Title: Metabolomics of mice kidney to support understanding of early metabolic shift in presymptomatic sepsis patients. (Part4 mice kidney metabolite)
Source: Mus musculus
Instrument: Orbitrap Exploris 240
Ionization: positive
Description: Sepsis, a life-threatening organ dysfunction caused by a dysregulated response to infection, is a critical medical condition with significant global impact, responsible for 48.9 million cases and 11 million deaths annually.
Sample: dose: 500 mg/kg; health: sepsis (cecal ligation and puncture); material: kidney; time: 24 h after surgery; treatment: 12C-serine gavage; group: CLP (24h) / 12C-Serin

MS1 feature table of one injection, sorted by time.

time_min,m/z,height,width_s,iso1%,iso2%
0.08,132.958,6.5e5,7,-,-
0.14,117.959,7.3e5,4,-,-
0.18,80.049,3.1e5,32,-,-
0.18,173.029,2.4e5,24,-,-
0.21,159.013,7.3e5,33,-,-
0.23,150.969,7.6e5,8,-,-
0.23,431.819,3.9e5,33,19,-
0.28,150.969,1.0e6,7,2,-
0.28,79.956,5.0e5,13,-,-
0.28,264.873,4.6e5,10,7,6
0.28,73.969,3.9e5,12,-,-
0.28,104.963,3.8e5,13,-,-
0.28,96.982,2.3e5,15,-,-
0.28,81.954,2.2e5,13,-,-
0.30,89.964,7.5e5,8,-,-
0.30,135.969,4.6e5,42,-,-
0.30,191.972,4.5e5,29,-,-
0.30,263.889,3.9e5,9,6,16
0.30,88.968,1.9e5,10,-,-
0.30,400.801,1.9e5,45,20,-
0.48,118.086,8.1e5,12,-,-
0.53,89.964,5.9e5,12,-,-
0.55,462.825,2.3e5,45,19,-
0.64,89.964,6.0e5,4,3,-
0.70,118.086,7.8e5,10,-,-
0.87,118.086,7.5e5,4,-,-
0.87,89.964,7.0e5,24,-,-
0.92,305.148,1.6e6,3,13,40
0.92,303.148,1.3e6,3,12,-
0.92,265.145,1.1e6,3,10,46
0.92,293.119,1.1e6,3,9,46
0.92,204.220,7.4e5,3,11,-
0.92,112.112,5.9e5,3,6,-
0.92,449.078,3.7e5,3,-,-
0.92,259.143,2.2e5,3,-,-
0.92,297.115,2.2e5,3,-,-
0.92,256.134,2.0e5,3,-,-
0.92,329.096,1.9e5,3,-,-
0.93,335.265,2.6e5,3,-,-
0.96,72.081,8.1e5,3,-,-
0.96,208.087,2.1e5,3,-,-
0.96,248.090,2.0e5,3,-,-
0.98,69.045,4.0e5,6,-,-
1.00,119.019,9.1e5,4,6,36
1.01,148.976,3.5e5,3,-,-
1.01,147.014,3.0e5,3,-,-
1.01,151.009,2.5e5,3,12,15
1.01,249.949,1.9e5,4,19,26
1.02,105.003,9.7e5,3,13,16
1.02,218.984,9.4e5,3,-,-
1.02,132.998,8.9e5,3,13,17
1.02,216.951,7.5e5,3,13,13
1.02,73.084,4.5e5,3,-,-
1.02,234.961,4.2e5,3,-,-
1.02,232.999,4.1e5,3,22,23
1.02,114.988,4.1e5,3,13,62
1.02,68.982,4.0e5,3,-,-
1.02,102.970,3.4e5,3,-,-
1.02,120.020,2.9e5,3,-,-
1.02,232.923,2.9e5,4,20,17
1.02,219.984,2.5e5,3,-,-
1.02,220.981,2.4e5,3,-,-
1.02,86.009,2.2e5,3,-,-
1.02,88.990,2.1e5,3,-,-
1.02,248.900,2.0e5,4,-,-
1.02,200.973,1.9e5,3,-,-
1.02,87.993,1.9e5,3,-,-
1.03,89.107,1.3e6,3,5,-
1.05,117.959,1.1e6,3,-,-
1.05,118.086,7.1e5,3,-,-
1.05,69.045,3.6e5,6,-,-
1.06,627.201,3.1e5,3,-,-
1.07,133.097,5.6e5,3,-,-
1.07,116.071,5.5e5,3,-,-
1.07,129.102,2.5e5,5,-,-
1.07,261.037,1.9e5,3,-,-
1.07,115.087,1.9e5,3,-,-
1.08,298.187,1.2e6,3,14,-
1.08,158.964,1.1e6,2,-,-
1.08,84.081,6.6e5,5,-,-
1.09,124.923,1.4e6,3,-,-
1.09,174.938,1.4e6,2,-,-
1.09,106.951,1.3e6,2,-,-
1.09,174.896,1.3e6,3,-,-
1.09,142.948,1.2e6,3,-,-
1.09,158.922,1.0e6,3,-,-
1.09,198.876,8.9e5,3,-,-
1.09,276.871,7.5e5,2,-,-
1.09,120.966,5.8e5,3,-,-
1.09,278.881,5.8e5,3,-,-
1.09,300.863,5.0e5,3,-,-
1.09,84.911,4.3e5,3,-,-
1.09,182.902,3.7e5,3,-,-
1.09,262.907,3.2e5,3,-,-
1.09,156.042,2.6e5,3,-,-
1.11,243.109,1.1e6,3,-,-
1.11,263.013,3.6e5,3,-,-
1.11,278.987,3.4e5,3,-,-
1.11,144.102,3.2e5,4,-,-
1.11,303.214,3.1e5,2,-,-
